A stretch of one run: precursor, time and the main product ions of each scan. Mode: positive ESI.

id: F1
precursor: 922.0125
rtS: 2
mz: [644.015,922.016]
i: [0.05,1.00]

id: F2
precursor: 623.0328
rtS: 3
mz: [393.972,413.972,415.975,455.987,475.993,477.988,540.007,541.002,558.018,623.032]
i: [0.24,0.14,0.15,0.17,0.23,0.36,1.00,0.11,0.30,0.90]

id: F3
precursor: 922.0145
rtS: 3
mz: [301.146,555.942,565.946,597.043,678.980,693.983,922.012]
i: [0.05,0.05,0.05,0.05,0.05,0.05,1.00]

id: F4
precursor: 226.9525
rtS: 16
mz: [96.087,114.053,114.095,118.976,124.079,142.088,165.126,184.015]
i: [0.10,0.12,0.09,0.08,0.09,1.00,0.06,0.14]

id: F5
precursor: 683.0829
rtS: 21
mz: [539.929,540.002,558.023,620.005,621.903,622.030,622.978,623.034,624.017]
i: [0.04,0.09,0.06,0.05,0.16,1.00,0.08,0.22,0.05]

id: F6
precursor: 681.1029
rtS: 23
mz: [227.003,444.870,539.994,557.993,558.041,621.924,622.038,623.021]
i: [0.05,0.05,0.11,0.07,0.05,0.08,1.00,0.16]

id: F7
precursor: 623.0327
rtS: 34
mz: [393.972,413.977,415.970,455.987,475.994,477.989,540.007,541.009,558.015,623.031]
i: [0.25,0.16,0.14,0.19,0.21,0.38,1.00,0.13,0.34,0.91]

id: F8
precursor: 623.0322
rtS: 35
mz: [393.970,413.977,415.974,455.982,475.994,477.991,540.005,541.013,558.018,623.031]
i: [0.21,0.13,0.13,0.17,0.20,0.37,1.00,0.10,0.30,0.85]

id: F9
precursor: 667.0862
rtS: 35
mz: [415.961,477.998,540.009,558.002,621.866,622.031,623.012,623.042,624.054]
i: [0.04,0.08,0.10,0.04,0.04,1.00,0.13,0.13,0.05]

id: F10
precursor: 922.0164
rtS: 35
mz: [301.162,644.032,807.989,922.019]
i: [0.04,0.08,0.05,1.00]

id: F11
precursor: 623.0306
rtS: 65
mz: [393.972,413.979,415.968,455.987,475.996,477.988,540.006,541.011,558.020,623.031]
i: [0.19,0.14,0.13,0.19,0.20,0.40,1.00,0.12,0.33,0.94]

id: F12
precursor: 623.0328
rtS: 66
mz: [331.953,393.968,413.975,415.974,455.990,475.991,477.989,540.006,558.018,623.031]
i: [0.14,0.25,0.16,0.14,0.17,0.24,0.40,1.00,0.35,0.96]

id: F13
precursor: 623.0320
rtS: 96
mz: [393.972,413.979,415.974,455.990,475.997,477.990,540.005,541.010,558.018,623.034]
i: [0.25,0.15,0.19,0.22,0.27,0.43,1.00,0.15,0.37,0.98]

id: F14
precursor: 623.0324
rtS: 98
mz: [393.967,413.980,415.970,455.987,475.995,477.988,540.006,541.007,558.017,623.031]
i: [0.23,0.15,0.14,0.23,0.21,0.40,1.00,0.14,0.40,0.93]

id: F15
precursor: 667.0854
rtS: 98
mz: [539.884,539.952,540.005,557.991,622.033,622.920,623.021,624.036,624.077]
i: [0.03,0.03,0.11,0.03,1.00,0.05,0.14,0.05,0.03]

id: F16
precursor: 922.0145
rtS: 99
mz: [301.144,565.998,789.982,922.012]
i: [0.08,0.05,0.06,1.00]

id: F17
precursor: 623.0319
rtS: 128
mz: [331.954,393.972,413.976,415.972,455.987,475.992,477.989,540.005,558.018,623.032]
i: [0.13,0.21,0.17,0.14,0.20,0.20,0.38,1.00,0.30,0.99]

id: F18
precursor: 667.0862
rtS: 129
mz: [540.005,621.912,622.028,623.045,624.035]
i: [0.06,0.11,1.00,0.15,0.04]

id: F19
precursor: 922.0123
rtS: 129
mz: [197.024,302.127,922.012]
i: [0.06,0.05,1.00]

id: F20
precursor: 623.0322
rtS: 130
mz: [331.956,393.972,413.977,415.976,455.986,475.993,477.989,540.007,558.017,623.031]
i: [0.14,0.26,0.14,0.17,0.24,0.23,0.44,1.00,0.38,0.99]

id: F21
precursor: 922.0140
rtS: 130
mz: [395.822,424.725,677.976,922.011]
i: [0.05,0.06,0.07,1.00]

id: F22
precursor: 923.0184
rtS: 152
mz: [279.095,301.078,301.176,302.077,449.069,644.031,923.029]
i: [0.10,1.00,0.07,0.23,0.06,0.08,0.40]

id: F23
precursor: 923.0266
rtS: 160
mz: [226.015,301.001,301.072,302.077,303.047,323.037,619.175,789.838,789.975,923.038]
i: [0.05,0.10,1.00,0.21,0.06,0.04,0.04,0.06,0.06,0.14]

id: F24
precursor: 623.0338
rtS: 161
mz: [331.953,393.969,413.979,415.970,455.988,475.989,477.992,540.006,558.016,623.032]
i: [0.13,0.22,0.12,0.12,0.21,0.23,0.38,1.00,0.34,0.84]

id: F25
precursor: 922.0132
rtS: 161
mz: [301.009,301.075,301.145,302.069,421.222,715.946,922.005]
i: [0.06,1.00,0.08,0.09,0.06,0.05,0.95]

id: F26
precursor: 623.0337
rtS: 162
mz: [331.954,393.973,413.980,415.972,455.987,475.994,477.990,540.006,558.018,623.031]
i: [0.13,0.25,0.14,0.13,0.21,0.22,0.37,1.00,0.32,0.86]

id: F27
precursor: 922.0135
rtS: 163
mz: [150.053,301.072,307.998,551.094,644.008,922.014]
i: [0.05,0.22,0.04,0.05,0.04,1.00]

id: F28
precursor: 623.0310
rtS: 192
mz: [393.970,413.978,415.971,455.988,475.993,477.989,540.006,541.006,558.016,623.032]
i: [0.20,0.14,0.13,0.17,0.24,0.39,1.00,0.16,0.32,0.90]

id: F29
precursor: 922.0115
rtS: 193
mz: [134.969,644.998,870.181,922.019]
i: [0.05,0.05,0.04,1.00]

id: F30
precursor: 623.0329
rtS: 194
mz: [393.968,413.977,415.973,455.988,475.996,477.990,540.006,541.008,558.017,623.031]
i: [0.23,0.15,0.15,0.18,0.22,0.39,1.00,0.13,0.30,1.00]

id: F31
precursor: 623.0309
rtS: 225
mz: [393.971,413.976,415.972,455.988,475.991,477.991,540.007,541.010,558.019,623.032]
i: [0.26,0.20,0.14,0.18,0.19,0.37,1.00,0.13,0.31,0.81]

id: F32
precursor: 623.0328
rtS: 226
mz: [331.953,393.972,413.975,415.974,455.990,475.995,477.992,540.006,558.019,623.033]
i: [0.13,0.25,0.16,0.13,0.18,0.28,0.43,1.00,0.35,0.86]

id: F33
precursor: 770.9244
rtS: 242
mz: [335.236,353.243,460.252,461.258,478.260,479.267,496.272,497.278,514.284,515.286]
i: [0.20,0.09,0.30,0.11,0.49,0.17,1.00,0.24,0.40,0.11]

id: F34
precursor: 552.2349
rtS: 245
mz: [197.137,339.277,411.255,412.258,533.214,534.223,535.238,536.254,550.220,552.229]
i: [0.07,0.06,0.10,0.06,0.10,0.14,0.11,0.14,0.07,1.00]

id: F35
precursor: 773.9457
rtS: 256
mz: [337.252,338.255,462.266,463.269,464.266,480.277,481.279,498.287,499.289,516.299]
i: [0.16,0.05,1.00,0.31,0.09,0.43,0.13,0.28,0.08,0.10]

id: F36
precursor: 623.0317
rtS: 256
mz: [393.972,413.978,415.972,455.989,475.994,477.989,540.006,541.007,558.019,623.032]
i: [0.21,0.13,0.14,0.21,0.22,0.35,0.95,0.11,0.30,1.00]

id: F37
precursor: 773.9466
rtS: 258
mz: [337.252,338.254,462.267,463.269,464.269,480.276,481.279,498.287,499.291,516.300]
i: [0.16,0.05,1.00,0.30,0.10,0.41,0.13,0.25,0.08,0.10]

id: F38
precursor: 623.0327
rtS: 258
mz: [393.969,413.977,415.974,455.987,475.992,477.990,540.005,541.012,558.018,623.032]
i: [0.21,0.15,0.17,0.20,0.24,0.43,1.00,0.13,0.33,0.99]

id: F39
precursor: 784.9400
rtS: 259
mz: [337.251,462.267,463.269,480.275,481.277,498.258,498.290,520.272,538.279,539.286]
i: [0.17,0.94,0.25,0.35,0.17,0.12,0.20,0.31,1.00,0.35]

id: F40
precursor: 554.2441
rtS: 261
mz: [148.003,484.246,500.222,518.219,521.268,536.152,536.240,537.244,552.248,554.244]
i: [0.05,0.02,0.02,0.03,0.02,0.02,0.11,0.04,0.02,1.00]

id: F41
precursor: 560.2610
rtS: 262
mz: [208.067,229.194,321.262,464.278,524.247,525.249,554.236,558.238,558.279,560.263]
i: [0.02,0.03,0.03,0.02,0.02,0.02,0.03,0.06,0.02,1.00]

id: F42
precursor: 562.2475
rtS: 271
mz: [105.071,126.026,208.063,215.180,229.154,321.241,339.264,464.276,560.187,560.266]
i: [0.12,0.18,0.11,0.14,0.11,0.10,0.11,0.15,0.17,1.00]

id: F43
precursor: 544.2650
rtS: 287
mz: [105.066,147.998,285.134,403.248,446.395,464.377,524.220,526.227,542.254,544.267]
i: [0.03,0.02,0.02,0.02,0.03,0.03,0.02,0.03,0.12,1.00]

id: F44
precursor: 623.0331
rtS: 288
mz: [331.953,393.972,413.977,415.974,455.988,475.993,477.987,540.006,558.015,623.033]
i: [0.16,0.22,0.19,0.17,0.16,0.24,0.40,1.00,0.32,0.78]

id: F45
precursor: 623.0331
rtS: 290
mz: [331.954,393.969,413.978,415.971,455.986,475.992,477.989,540.007,558.020,623.034]
i: [0.12,0.24,0.17,0.17,0.19,0.23,0.38,1.00,0.36,0.88]

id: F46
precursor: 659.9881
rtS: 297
mz: [109.101,211.155,229.192,328.160,339.267,342.169,464.187,464.281,465.286,466.286]
i: [0.10,0.06,0.06,0.07,0.10,0.06,0.08,1.00,0.20,0.11]

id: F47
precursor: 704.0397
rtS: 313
mz: [288.923,508.159,508.244,509.261,561.264,643.063,643.896,644.005,645.021,648.162]
i: [0.08,0.08,0.45,0.07,0.06,0.05,0.12,1.00,0.23,0.05]

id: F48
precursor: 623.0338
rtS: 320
mz: [331.954,393.969,413.976,415.976,455.987,475.994,477.990,540.008,558.021,623.032]
i: [0.13,0.22,0.17,0.15,0.19,0.23,0.42,1.00,0.33,0.88]

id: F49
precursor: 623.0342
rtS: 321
mz: [351.964,393.971,413.981,415.977,455.988,475.994,477.989,540.006,558.012,623.033]
i: [0.13,0.23,0.15,0.16,0.22,0.20,0.35,1.00,0.31,0.85]

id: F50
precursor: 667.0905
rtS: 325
mz: [437.194,477.986,540.016,621.965,622.030,623.009]
i: [0.04,0.04,0.05,0.21,1.00,0.11]

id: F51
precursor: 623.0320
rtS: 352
mz: [393.972,413.981,415.971,455.985,475.997,477.988,540.004,541.007,558.019,623.030]
i: [0.23,0.15,0.15,0.19,0.20,0.36,1.00,0.15,0.31,0.80]

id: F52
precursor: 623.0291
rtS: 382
mz: [331.954,393.973,413.982,415.971,455.989,475.996,477.991,540.005,558.016,623.030]
i: [0.14,0.28,0.15,0.16,0.18,0.20,0.41,0.93,0.35,1.00]

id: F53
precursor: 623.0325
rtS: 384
mz: [331.955,393.971,413.979,415.973,455.989,475.994,477.990,540.004,558.013,623.031]
i: [0.18,0.32,0.20,0.15,0.19,0.23,0.40,1.00,0.34,0.75]

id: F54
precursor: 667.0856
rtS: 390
mz: [262.927,270.941,396.048,413.988,477.984,535.140,540.002,621.901,622.032,623.029]
i: [0.07,0.04,0.04,0.04,0.10,0.04,0.12,0.05,1.00,0.26]

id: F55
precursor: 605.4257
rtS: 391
mz: [259.170,605.423]
i: [0.04,1.00]

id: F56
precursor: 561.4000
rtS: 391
mz: [115.034,135.007,236.966,286.124,465.300,561.401]
i: [0.04,0.04,0.03,0.03,0.03,1.00]

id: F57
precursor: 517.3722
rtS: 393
mz: [135.009,244.920,288.861,456.010,517.367]
i: [0.04,0.06,0.04,0.05,1.00]

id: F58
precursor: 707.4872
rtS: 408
mz: [134.996,184.035,184.075,226.947,301.203,508.237,509.251,643.961,644.014,707.491]
i: [0.07,0.06,0.12,0.06,0.05,0.06,0.05,0.09,0.07,1.00]

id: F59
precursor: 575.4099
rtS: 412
mz: [135.006,200.964,210.048,575.416]
i: [0.07,0.04,0.04,1.00]

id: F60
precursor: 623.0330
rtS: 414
mz: [331.954,393.971,413.973,415.976,455.985,475.989,477.989,540.009,558.017,623.034]
i: [0.14,0.25,0.16,0.16,0.20,0.19,0.40,0.98,0.33,1.00]

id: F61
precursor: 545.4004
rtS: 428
mz: [327.205,545.401]
i: [0.03,1.00]

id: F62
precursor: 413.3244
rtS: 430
mz: [184.076,185.077,217.084,278.283,413.324]
i: [0.11,0.02,0.02,0.03,1.00]

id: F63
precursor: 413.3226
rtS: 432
mz: [184.072,413.321]
i: [0.13,1.00]

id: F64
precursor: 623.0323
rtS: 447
mz: [331.955,393.971,413.978,415.972,455.989,475.993,477.987,540.006,558.020,623.032]
i: [0.23,0.29,0.21,0.19,0.22,0.28,0.43,1.00,0.47,0.89]

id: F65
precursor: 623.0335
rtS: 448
mz: [331.950,393.967,413.979,415.967,455.987,475.996,477.990,540.005,558.019,623.030]
i: [0.16,0.27,0.16,0.17,0.24,0.25,0.43,1.00,0.34,0.83]

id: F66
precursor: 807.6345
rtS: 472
mz: [146.982,158.965,184.075,260.960,624.553,625.582,748.565,749.581,750.589]
i: [0.08,0.06,1.00,0.04,0.12,0.11,0.09,0.05,0.03]

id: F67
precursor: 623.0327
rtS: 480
mz: [393.967,413.977,415.974,455.990,475.993,477.995,540.008,541.009,558.016,623.029]
i: [0.24,0.16,0.20,0.23,0.25,0.30,1.00,0.19,0.39,0.89]

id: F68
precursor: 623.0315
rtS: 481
mz: [331.947,393.969,413.972,415.975,455.990,475.985,477.985,540.004,558.017,623.035]
i: [0.19,0.26,0.17,0.24,0.28,0.28,0.51,0.86,0.27,1.00]

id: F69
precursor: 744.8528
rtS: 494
mz: [135.002,184.024,184.072,185.078,200.952,226.955,270.976,336.928,404.925]
i: [0.04,0.04,1.00,0.08,0.33,0.06,0.03,0.10,0.03]

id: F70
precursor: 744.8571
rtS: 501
mz: [135.005,184.073,200.950,226.954,250.171,270.977,336.930]
i: [0.04,1.00,0.37,0.04,0.07,0.04,0.13]

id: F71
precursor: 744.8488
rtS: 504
mz: [125.001,158.956,184.074,185.080,200.953,226.950,336.912,336.932,404.924,472.827]
i: [0.05,0.03,1.00,0.15,0.42,0.09,0.06,0.06,0.03,0.05]

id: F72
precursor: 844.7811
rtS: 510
mz: [146.985,184.075,200.954,207.015,226.955,270.985,310.933,336.929,368.879,378.821]
i: [0.07,1.00,0.28,0.09,0.35,0.07,0.08,0.11,0.09,0.07]

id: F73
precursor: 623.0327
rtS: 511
mz: [393.964,413.965,415.969,455.982,475.984,477.981,540.006,541.012,558.021,623.033]
i: [0.25,0.16,0.15,0.18,0.28,0.49,1.00,0.14,0.38,0.81]

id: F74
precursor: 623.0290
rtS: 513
mz: [226.950,393.970,413.972,415.975,455.984,475.999,477.987,540.007,558.013,623.034]
i: [0.16,0.21,0.21,0.25,0.20,0.33,0.37,1.00,0.42,0.81]

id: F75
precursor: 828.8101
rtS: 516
mz: [158.959,184.073,185.072,200.955,216.898,216.927,226.949,352.900,362.939,420.900]
i: [0.09,1.00,0.10,0.15,0.05,0.10,0.23,0.15,0.05,0.13]

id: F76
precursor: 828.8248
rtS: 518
mz: [158.969,184.076,200.953,216.924,218.924,226.953,284.919,352.903,362.934,488.888]
i: [0.04,1.00,0.08,0.15,0.08,0.30,0.04,0.09,0.06,0.06]

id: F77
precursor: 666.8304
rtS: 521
mz: [158.968,190.924,200.954,201.943,226.949,294.942,311.303,326.890,622.009,622.038]
i: [0.18,0.16,1.00,0.07,0.32,0.07,0.15,0.12,0.14,0.23]

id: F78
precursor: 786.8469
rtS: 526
mz: [158.967,174.958,184.075,185.081,200.952,226.953,242.946,310.926,378.918,446.896]
i: [0.08,0.16,1.00,0.05,0.13,0.12,0.08,0.20,0.13,0.09]

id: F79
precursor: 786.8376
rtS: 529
mz: [158.962,174.954,184.075,200.957,226.952,242.941,244.975,310.932,378.911,446.892]
i: [0.13,0.16,1.00,0.25,0.23,0.11,0.06,0.21,0.19,0.05]

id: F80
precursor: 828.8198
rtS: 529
mz: [158.964,184.073,200.949,216.924,218.923,226.915,226.954,336.927,352.903,362.923]
i: [0.22,1.00,0.20,0.26,0.12,0.11,0.55,0.09,0.11,0.13]

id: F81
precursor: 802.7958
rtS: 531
mz: [158.965,174.954,184.074,185.073,200.953,226.953,270.984,336.921,362.918,394.889]
i: [0.06,0.04,1.00,0.16,0.19,0.37,0.07,0.04,0.06,0.06]

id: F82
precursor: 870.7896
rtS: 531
mz: [158.969,200.952,216.916,226.951,270.974,326.892,336.927,362.911,394.893,504.876]
i: [0.22,0.58,0.10,1.00,0.17,0.15,0.18,0.13,0.13,0.09]

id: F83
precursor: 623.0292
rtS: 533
mz: [158.967,226.950,393.970,413.974,455.988,475.998,477.986,540.008,558.016,623.028]
i: [0.27,0.23,0.25,0.25,0.26,0.30,0.46,0.93,0.33,1.00]

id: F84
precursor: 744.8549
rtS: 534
mz: [135.006,158.973,184.072,200.954,226.954,270.978,320.866,335.950,336.930,404.908]
i: [0.08,0.08,0.70,1.00,0.18,0.19,0.07,0.06,0.25,0.11]

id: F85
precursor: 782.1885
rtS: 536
mz: [135.005,158.966,174.957,184.075,200.952,226.872,226.947,378.826,378.894,782.192]
i: [0.16,0.60,0.18,0.53,0.26,0.14,0.49,0.13,0.16,1.00]

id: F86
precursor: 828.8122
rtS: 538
mz: [158.967,184.073,185.070,200.943,216.922,218.919,226.952,352.892,420.882,422.886]
i: [0.16,0.81,0.09,0.09,0.25,0.14,1.00,0.15,0.16,0.10]

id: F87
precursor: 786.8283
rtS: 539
mz: [158.961,174.955,184.073,200.952,226.955,242.940,244.979,270.981,310.927,378.911]
i: [0.13,0.20,1.00,0.34,0.49,0.20,0.22,0.20,0.47,0.43]

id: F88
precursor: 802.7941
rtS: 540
mz: [135.003,158.962,184.073,200.952,216.911,226.950,310.918,336.919,362.924,394.887]
i: [0.11,0.37,0.95,0.34,0.10,1.00,0.10,0.13,0.18,0.14]

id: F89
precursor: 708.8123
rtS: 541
mz: [158.970,174.957,200.952,216.928,226.956,232.911,242.851,268.940,310.920,336.934]
i: [0.15,0.08,1.00,0.13,0.27,0.11,0.06,0.08,0.09,0.12]

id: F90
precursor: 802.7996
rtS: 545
mz: [134.021,158.962,184.072,192.923,200.914,200.953,226.951,270.978,326.880,336.928]
i: [0.09,0.26,1.00,0.09,0.09,0.77,0.92,0.13,0.12,0.17]

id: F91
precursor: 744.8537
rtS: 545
mz: [158.965,184.073,200.953,216.918,226.953,244.976,268.935,270.983,336.924,404.920]
i: [0.14,0.28,1.00,0.07,0.17,0.07,0.07,0.08,0.22,0.12]

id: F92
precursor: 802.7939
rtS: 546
mz: [158.968,184.074,185.075,200.955,216.924,226.953,242.942,336.929,362.927,430.910]
i: [0.13,1.00,0.13,0.64,0.12,0.88,0.11,0.15,0.18,0.16]

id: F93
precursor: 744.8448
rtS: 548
mz: [158.963,184.074,200.911,200.952,226.951,270.979,336.927,337.920,338.967,404.905]
i: [0.09,0.21,0.07,1.00,0.17,0.09,0.21,0.06,0.09,0.10]

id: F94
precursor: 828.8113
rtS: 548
mz: [158.961,184.075,200.954,216.926,218.926,226.950,352.890,420.880,430.928,472.824]
i: [0.15,0.62,0.40,0.39,0.16,1.00,0.30,0.26,0.12,0.10]

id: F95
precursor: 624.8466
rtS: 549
mz: [158.966,200.954,216.922,226.952,393.966,475.984,540.005,558.015,622.028,623.032]
i: [0.10,0.06,0.07,0.11,0.06,0.05,0.16,0.06,1.00,0.22]

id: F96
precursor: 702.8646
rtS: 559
mz: [158.964,200.956,226.898,226.953,227.953,294.929,362.922,430.906]
i: [0.33,0.06,0.04,1.00,0.04,0.04,0.10,0.03]

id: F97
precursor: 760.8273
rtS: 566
mz: [135.005,158.963,200.954,216.923,218.921,226.953,227.951,294.940,352.894,362.926]
i: [0.08,0.21,0.19,0.47,0.18,1.00,0.11,0.06,0.15,0.07]

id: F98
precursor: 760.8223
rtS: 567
mz: [158.965,200.951,216.884,216.924,218.923,226.953,227.955,294.919,352.889,430.927]
i: [0.32,0.26,0.09,0.58,0.27,1.00,0.11,0.09,0.17,0.10]

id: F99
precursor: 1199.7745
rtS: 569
mz: [158.963,226.953,270.973,362.916,420.888,430.893,472.900,498.907,566.891,1199.771]
i: [0.16,1.00,0.09,0.11,0.15,0.08,0.10,0.11,0.08,0.43]

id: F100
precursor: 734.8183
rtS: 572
mz: [132.972,135.008,158.965,200.953,216.917,226.952,242.941,270.974,336.934,362.916]
i: [0.04,0.07,0.19,0.43,0.04,1.00,0.05,0.04,0.08,0.10]

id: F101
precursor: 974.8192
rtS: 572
mz: [158.965,200.941,226.904,226.953,227.957,294.952,336.924,362.921,430.904,498.896]
i: [0.20,0.12,0.09,1.00,0.08,0.08,0.11,0.49,0.26,0.10]

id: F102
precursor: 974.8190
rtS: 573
mz: [158.968,200.954,226.953,336.931,362.929,363.936,420.879,430.913,498.892,566.878]
i: [0.22,0.12,1.00,0.08,0.50,0.07,0.08,0.32,0.12,0.14]

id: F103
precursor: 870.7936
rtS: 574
mz: [158.967,200.952,226.952,270.982,294.941,336.929,362.930,394.873,420.888,430.918]
i: [0.23,0.44,1.00,0.15,0.16,0.13,0.16,0.19,0.11,0.16]

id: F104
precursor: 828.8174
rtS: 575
mz: [135.006,158.964,184.074,200.951,216.921,218.922,226.950,352.895,362.917,420.882]
i: [0.12,0.26,0.12,0.18,0.40,0.23,1.00,0.25,0.19,0.21]

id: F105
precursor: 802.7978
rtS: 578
mz: [158.965,184.078,200.955,216.933,226.952,270.975,326.874,336.932,394.887,430.913]
i: [0.45,0.25,0.29,0.12,1.00,0.15,0.09,0.12,0.10,0.12]

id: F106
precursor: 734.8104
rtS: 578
mz: [135.007,158.969,200.952,216.926,226.953,227.953,270.980,294.942,336.926,430.918]
i: [0.09,0.23,0.42,0.12,1.00,0.06,0.10,0.06,0.11,0.08]

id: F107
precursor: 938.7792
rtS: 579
mz: [158.963,200.948,216.930,226.951,270.979,326.901,336.911,336.935,362.927,430.907]
i: [0.16,0.23,0.15,1.00,0.24,0.13,0.16,0.18,0.27,0.23]

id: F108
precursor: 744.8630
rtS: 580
mz: [135.009,158.967,200.953,216.926,226.955,268.949,270.982,336.929,404.914,472.893]
i: [0.11,0.15,1.00,0.09,0.18,0.06,0.16,0.32,0.10,0.06]

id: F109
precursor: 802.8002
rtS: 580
mz: [135.001,158.969,184.063,200.954,216.925,226.952,270.979,294.940,336.927,362.907]
i: [0.16,0.25,0.08,0.13,0.08,1.00,0.13,0.09,0.09,0.11]

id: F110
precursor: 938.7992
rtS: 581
mz: [158.968,200.953,226.951,270.975,294.936,336.914,362.924,394.892,430.910,462.880]
i: [0.21,0.35,1.00,0.13,0.14,0.11,0.34,0.10,0.20,0.16]

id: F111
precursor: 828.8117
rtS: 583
mz: [158.964,200.952,216.922,218.917,226.949,284.912,336.927,352.900,362.923,420.887]
i: [0.28,0.24,0.44,0.17,1.00,0.10,0.10,0.22,0.22,0.24]

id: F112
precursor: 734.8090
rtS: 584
mz: [158.966,190.923,200.952,226.951,270.981,294.935,326.899,336.930,362.924,394.872]
i: [0.48,0.17,0.40,1.00,0.17,0.10,0.13,0.13,0.11,0.08]

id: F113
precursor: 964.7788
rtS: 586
mz: [158.972,216.924,218.922,226.951,270.984,294.939,352.887,362.927,420.882,624.852]
i: [0.14,0.27,0.14,1.00,0.16,0.15,0.27,0.33,0.37,0.14]

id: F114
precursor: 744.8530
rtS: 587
mz: [135.004,158.967,184.071,200.883,200.952,226.955,227.955,270.925,270.977,336.928]
i: [0.11,0.10,0.08,0.10,1.00,0.34,0.06,0.08,0.32,0.30]

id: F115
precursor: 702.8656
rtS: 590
mz: [158.942,158.967,200.949,226.952,227.955,294.938,362.923,430.897,430.935]
i: [0.05,0.30,0.06,1.00,0.04,0.04,0.15,0.03,0.03]

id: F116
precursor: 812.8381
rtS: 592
mz: [135.010,153.141,158.965,184.071,200.953,216.921,226.954,270.978,336.920,404.922]
i: [0.13,0.13,0.16,0.23,1.00,0.13,0.47,0.51,0.58,0.20]

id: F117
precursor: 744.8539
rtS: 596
mz: [135.005,158.967,200.954,201.958,226.952,268.940,270.975,336.924,404.912,472.900]
i: [0.16,0.08,1.00,0.06,0.40,0.06,0.17,0.35,0.09,0.05]

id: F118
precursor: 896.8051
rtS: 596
mz: [158.965,200.959,216.922,226.953,294.945,336.927,352.907,362.929,420.880,430.909]
i: [0.21,0.21,0.44,1.00,0.16,0.16,0.23,0.24,0.37,0.18]

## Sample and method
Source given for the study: animalia
Instrument: maXis
Preparation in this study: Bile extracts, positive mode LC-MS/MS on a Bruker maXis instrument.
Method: positive mode LC-MS/MS, maXis
Material: bile
Data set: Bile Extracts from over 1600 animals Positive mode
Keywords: Bile Acids, Animals, Bile Salts
